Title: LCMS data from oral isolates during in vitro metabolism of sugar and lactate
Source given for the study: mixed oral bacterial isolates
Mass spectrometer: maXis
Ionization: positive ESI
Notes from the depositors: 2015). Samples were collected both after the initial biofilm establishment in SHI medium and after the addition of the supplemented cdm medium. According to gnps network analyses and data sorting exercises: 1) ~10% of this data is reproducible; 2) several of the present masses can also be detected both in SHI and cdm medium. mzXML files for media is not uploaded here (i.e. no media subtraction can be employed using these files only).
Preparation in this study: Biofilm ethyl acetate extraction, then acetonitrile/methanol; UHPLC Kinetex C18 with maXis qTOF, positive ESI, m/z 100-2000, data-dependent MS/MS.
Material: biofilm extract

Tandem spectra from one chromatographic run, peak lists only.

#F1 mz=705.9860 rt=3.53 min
strong (>30%): 644.010
medium (5-30%): 243.133 343.058 480.421 485.990 565.645 583.596 602.014 622.022 627.852 645.008 646.005 685.966 705.982

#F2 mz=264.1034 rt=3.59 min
strong (>30%): 131.005 217.077 262.096 264.101
medium (5-30%): 128.029 131.035 142.040 160.048 169.056 199.062 202.083 245.126 256.055 260.048

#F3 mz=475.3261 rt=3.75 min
strong (>30%): 475.324
medium (5-30%): 120.082 229.091 232.090 233.091 235.068 235.101 238.108 245.128 267.109 283.082 301.082 302.085 452.543

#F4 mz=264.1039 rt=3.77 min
strong (>30%): 264.101
medium (5-30%): 120.081 138.056 160.050 245.127
weak (<5%): 142.016 151.045 169.055 171.104 190.057 199.061 199.123 201.139 222.998

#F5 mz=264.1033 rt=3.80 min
strong (>30%): 264.102
medium (5-30%): 98.980 120.082 134.946 137.046 160.052 176.041 190.053 196.017 199.065 217.131 221.002 227.073 245.129

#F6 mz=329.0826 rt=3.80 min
strong (>30%): 267.112 283.072 301.084 319.093 329.078
medium (5-30%): 121.069 195.099 208.116 213.064 214.066 231.075 241.059 268.114 284.085

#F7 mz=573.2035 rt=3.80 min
strong (>30%): 283.071 301.084 329.079 347.089
medium (5-30%): 178.133 270.026 284.084 302.086 319.099 327.143 330.084 331.223 355.000 362.058

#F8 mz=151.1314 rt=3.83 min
strong (>30%): 134.096 135.104
medium (5-30%): 91.049 110.006 116.021 120.084 120.990 128.025 132.004 132.956 136.108 137.104 149.122 151.130

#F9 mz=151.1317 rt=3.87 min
strong (>30%): 134.097 135.104
medium (5-30%): 97.018 118.064 120.084 120.995 121.026 124.010 132.004 133.090 136.106 137.107 148.113 151.131

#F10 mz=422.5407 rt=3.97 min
strong (>30%): 98.977 131.002 137.088 151.965 169.901 174.952 211.046 214.929 259.006 295.183 332.106 352.156 359.247 377.025

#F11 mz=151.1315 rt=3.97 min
strong (>30%): 135.103
medium (5-30%): 92.011 94.063 110.979 116.929 120.078 122.097 129.996 130.999 134.097 136.108 137.109 138.078 151.132

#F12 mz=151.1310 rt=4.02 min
strong (>30%): 134.096 135.104
medium (5-30%): 94.061 106.068 107.073 120.081 122.024 132.004 132.081 133.986 136.107 146.996 149.086 151.130

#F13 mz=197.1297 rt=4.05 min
strong (>30%): 197.127
medium (5-30%): 104.964 116.981 122.085 129.090 152.060 152.102 153.061 156.070 160.043 165.056 174.981 193.020 195.103

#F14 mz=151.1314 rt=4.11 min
strong (>30%): 134.097 135.104
medium (5-30%): 91.055 98.960 106.066 117.056 118.064 120.080 121.107 132.001 134.962 136.106 137.110 151.131

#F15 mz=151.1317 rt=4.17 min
strong (>30%): 135.104
medium (5-30%): 103.056 120.082 128.043 133.089 134.099 136.107 141.954 146.994 151.130
weak (<5%): 101.998 107.073 110.973 122.090

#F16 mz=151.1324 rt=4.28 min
strong (>30%): 134.097 135.103 136.108 151.131
medium (5-30%): 91.055 100.990 110.007 110.971 120.082 121.087 125.099 132.006 132.076 138.024

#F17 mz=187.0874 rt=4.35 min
strong (>30%): 146.054 187.086
medium (5-30%): 105.935 114.956 117.958 119.050 128.991 143.106 149.013 160.077 161.070 169.073 171.097 172.060

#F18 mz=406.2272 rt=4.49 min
strong (>30%): 147.074 165.136 167.021 196.003 204.142 232.124 232.913 293.146 294.154 312.998 331.100 339.214 349.145 376.008

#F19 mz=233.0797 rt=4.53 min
strong (>30%): 233.078
medium (5-30%): 131.002 133.965 142.035 144.952 181.021 192.937 202.020 203.133 212.004 215.127 216.100 220.112 231.124

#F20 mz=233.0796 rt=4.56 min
strong (>30%): 233.079
medium (5-30%): 115.954 118.064 120.082 122.019 130.998 138.984 147.088 154.953 167.018 181.094 193.994 195.054 211.135

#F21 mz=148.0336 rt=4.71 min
strong (>30%): 134.098 135.104
medium (5-30%): 84.978 100.958 106.011 107.089 119.074 120.084 122.099 124.017 128.065 130.026 134.009 135.048

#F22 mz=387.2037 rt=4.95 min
strong (>30%): 183.091 184.076 229.097
medium (5-30%): 146.060 178.008 183.041 230.098 230.124 277.103 277.959 294.086 314.180 370.173 387.198

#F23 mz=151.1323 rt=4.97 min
strong (>30%): 134.096 135.104
medium (5-30%): 95.075 103.053 105.034 120.081 136.108 137.111 151.130
weak (<5%): 93.070 106.066

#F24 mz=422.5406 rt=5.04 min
strong (>30%): 129.985 131.006 151.024 219.030 223.048 257.008 257.889 264.133 280.966 295.196 313.090 321.977 330.130 377.016

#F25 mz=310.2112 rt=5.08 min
strong (>30%): 250.177
medium (5-30%): 103.050 138.989 191.073 196.093 227.103 236.107 247.147 251.181 260.122 261.131 261.974 267.098 288.130

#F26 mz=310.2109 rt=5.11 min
strong (>30%): 151.050 179.043
medium (5-30%): 121.064 122.021 152.050 171.115 178.125 180.979 221.027 250.181 252.181 258.971 281.107 310.215

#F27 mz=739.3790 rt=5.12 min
strong (>30%): 644.009
medium (5-30%): 115.035 243.109 288.992 328.999 367.380 382.084 542.950 571.068 574.984 578.636 622.010 695.187 739.369

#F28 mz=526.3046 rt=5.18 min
strong (>30%): 171.092 215.140 227.155 312.170 526.299
medium (5-30%): 144.080 181.096 216.139 244.958 306.992 326.934 332.060 396.231 481.294

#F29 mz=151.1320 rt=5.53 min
strong (>30%): 134.096 135.104
medium (5-30%): 91.051 110.975 118.062 120.081 121.083 130.994 132.004 134.136 136.107 137.111 151.133
weak (<5%): 106.066

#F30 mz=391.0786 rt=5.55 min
strong (>30%): 248.065 391.075
medium (5-30%): 115.957 135.096 166.989 241.055 244.081 249.074 255.073 257.072 269.076 278.079 297.990 349.008

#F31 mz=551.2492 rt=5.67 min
strong (>30%): 438.160 551.245
medium (5-30%): 156.139 295.114 341.110 367.063 400.698 417.401 420.156 421.027 429.403 433.111 443.959 534.233

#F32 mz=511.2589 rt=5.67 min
strong (>30%): 227.116 255.111 283.106
medium (5-30%): 228.122 229.151 256.120 328.971 348.216 357.988 380.157 381.131 401.036 415.095 457.551

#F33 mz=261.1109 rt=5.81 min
strong (>30%): 261.109
medium (5-30%): 133.032 138.987 168.976 169.059 175.036 189.086 211.127 216.013 219.107 220.027 223.090 232.172 246.225

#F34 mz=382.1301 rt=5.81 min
strong (>30%): 172.116 204.087
medium (5-30%): 130.066 173.120 205.090 206.103 238.072 295.190 324.736 333.000 358.994 361.014 378.881 382.134

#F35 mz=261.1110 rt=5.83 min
strong (>30%): 261.108
medium (5-30%): 124.994 148.055 153.966 167.034 173.046 178.920 201.079 202.991 205.066 221.985 226.063 238.096 247.113

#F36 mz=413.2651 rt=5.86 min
strong (>30%): 166.985 391.077 392.078 400.082
medium (5-30%): 241.061 243.075 248.065 249.075 255.073 256.079 279.085 390.071 393.073 401.081

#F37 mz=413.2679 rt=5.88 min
strong (>30%): 391.076
medium (5-30%): 165.980 166.985 167.993 234.049 236.060 248.065 249.073 255.075 257.076 278.074 390.083 400.081 401.084

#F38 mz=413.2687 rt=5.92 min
strong (>30%): 391.078 400.084 401.077
medium (5-30%): 165.976 166.986 241.057 248.068 249.074 275.877 278.075 287.092 339.060 390.076 392.077

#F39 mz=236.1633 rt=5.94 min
strong (>30%): 236.159
medium (5-30%): 112.957 120.958 131.003 132.103 137.940 169.973 174.111 189.045 193.097 201.087 203.051 213.926 220.098

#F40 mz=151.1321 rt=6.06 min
strong (>30%): 135.104 151.132
medium (5-30%): 107.070 120.083 134.096 136.109
weak (<5%): 94.078 106.070 110.974 128.050 135.038 135.136

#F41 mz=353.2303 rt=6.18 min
strong (>30%): 353.228
medium (5-30%): 111.084 131.090 149.098 170.062 183.089 209.998 214.976 229.117 240.093 275.889 293.175 297.052 331.904

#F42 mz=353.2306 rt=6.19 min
strong (>30%): 353.228
medium (5-30%): 107.085 126.022 135.117 158.095 221.046 244.971 267.085 275.179 283.102 287.118 305.143 331.205 333.342

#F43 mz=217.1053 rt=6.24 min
strong (>30%): 217.103
medium (5-30%): 116.934 120.947 124.952 149.011 157.008 161.107 161.954 174.990 183.065 194.038 194.907 205.123 206.105

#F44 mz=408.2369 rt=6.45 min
strong (>30%): 408.236
medium (5-30%): 184.072 193.086 239.963 264.305 285.871 299.968 311.237 314.994 329.946 339.085 341.075 358.090 371.250

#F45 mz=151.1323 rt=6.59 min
strong (>30%): 135.104 151.130
medium (5-30%): 120.082 134.097 136.106
weak (<5%): 91.055 94.066

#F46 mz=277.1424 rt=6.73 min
strong (>30%): 277.139
medium (5-30%): 149.025 160.081 175.073 179.947 184.890 201.053 209.983 212.937 222.110 233.074 243.013 252.080 275.106

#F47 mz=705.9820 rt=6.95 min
strong (>30%): 644.018
medium (5-30%): 242.963 326.215 402.972 416.194 423.915 456.015 484.465 502.931 504.101 569.348 607.019 645.015 656.818

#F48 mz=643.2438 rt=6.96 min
strong (>30%): 269.124 287.136 492.176
medium (5-30%): 133.054 182.051 224.106 227.119 241.145 270.115 271.100 272.112 288.145 315.091 540.916

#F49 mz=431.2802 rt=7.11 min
strong (>30%): 431.275
medium (5-30%): 141.066 188.140 210.979 244.013 252.877 257.992 259.169 275.949 311.992 346.977 355.717 394.057 410.126

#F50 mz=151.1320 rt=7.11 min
strong (>30%): 134.097 135.104 151.130
medium (5-30%): 120.080 136.106
weak (<5%): 70.976 109.055 118.063 129.065 133.091

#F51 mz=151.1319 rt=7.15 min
strong (>30%): 134.096 135.105 151.131
medium (5-30%): 120.080 136.107

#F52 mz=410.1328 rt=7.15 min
strong (>30%): 410.132
medium (5-30%): 201.983 205.081 247.930 275.978 276.998 280.977 297.152 341.237 356.247 357.183 364.958 366.042 391.096

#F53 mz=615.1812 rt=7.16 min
strong (>30%): 615.179
medium (5-30%): 248.008 279.917 361.960 374.101 383.420 395.188 429.907 498.162 502.748 556.155 557.160 558.185 559.140

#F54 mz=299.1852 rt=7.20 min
strong (>30%): 299.182
medium (5-30%): 121.105 152.120 153.130 166.109 220.949 239.233 240.050 242.009 250.935 255.177 258.251 265.252 286.134

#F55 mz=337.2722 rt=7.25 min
strong (>30%): 337.269
medium (5-30%): 109.069 131.001 183.963 207.144 233.141 252.087 256.001 267.101 279.191 280.100 313.139 317.209 335.212

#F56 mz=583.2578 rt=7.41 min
strong (>30%): 343.133 583.253
medium (5-30%): 116.047 251.120 271.120 283.108 284.119 324.359 398.951 497.222 509.215 510.220 568.234 569.229

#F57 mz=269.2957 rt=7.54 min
strong (>30%): 269.295
medium (5-30%): 131.002 131.162 154.072 155.087 157.168 175.147 176.974 182.949 185.133 213.232 219.004 220.999 246.975

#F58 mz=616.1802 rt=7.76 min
strong (>30%): 557.162 616.171
medium (5-30%): 122.024 363.932 382.975 483.029 498.149 520.492 535.997 538.641 548.585 555.177 558.165 559.167

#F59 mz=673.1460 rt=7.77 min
strong (>30%): 616.173 617.175
medium (5-30%): 193.083 498.140 555.162 557.161 558.166 574.168 614.182 617.034 632.167 633.185 642.629 647.132

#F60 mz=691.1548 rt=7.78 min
strong (>30%): 616.177 617.182 650.143
medium (5-30%): 316.894 401.942 431.782 449.460 514.074 557.158 614.176 647.125 648.152 651.133 652.133
